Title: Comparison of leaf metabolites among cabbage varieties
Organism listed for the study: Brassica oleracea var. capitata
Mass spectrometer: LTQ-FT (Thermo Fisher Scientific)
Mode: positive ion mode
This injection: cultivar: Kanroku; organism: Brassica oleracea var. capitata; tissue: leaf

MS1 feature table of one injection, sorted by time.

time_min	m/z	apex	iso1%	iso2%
40.75	709.497	6.3e3	-	-
40.78	1118.791	9.2e3	-	-
40.78	834.504	8.6e3	-	-
40.78	709.445	7.6e3	-	-
40.81	811.904	1.3e4	-	-
40.81	855.502	1.1e4	-	-
40.81	810.454	1.0e4	-	-
40.81	610.211	8.6e3	-	-
40.81	726.391	6.7e3	-	-
40.84	253.086	2.6e4	-	-
40.84	236.180	1.6e4	-	-
40.84	391.284	9.9e3	-	-
40.84	707.481	9.2e3	-	-
40.84	1146.754	8.7e3	-	-
40.87	338.341	4.8e4	-	-
40.87	284.330	4.1e4	-	-
40.87	1495.804	1.9e4	-	-
40.87	540.929	1.3e4	-	-
40.87	376.287	1.2e4	-	-
40.87	626.278	9.8e3	-	-
40.87	1125.611	8.4e3	-	-
40.87	1140.580	4.8e3	-	-
40.90	1103.703	4.0e4	-	-
40.90	266.232	3.7e4	-	-
40.90	850.545	3.7e4	-	-
40.90	224.186	7.7e3	-	-
40.90	469.339	6.8e3	-	-
40.93	381.035	4.2e4	-	-
40.93	380.041	1.6e4	-	-
40.93	835.536	1.5e4	-	-
40.93	610.306	8.7e3	-	-
40.93	778.470	6.6e3	-	-
40.96	833.500	1.8e4	-	-
40.96	779.562	1.2e4	-	-
40.99	779.503	2.5e4	-	-
40.99	707.432	1.3e4	-	-
40.99	810.590	4.6e3	-	-
41.02	780.529	1.1e4	-	-
41.02	811.876	6.5e3	-	-
41.05	338.333	9.8e3	-	-
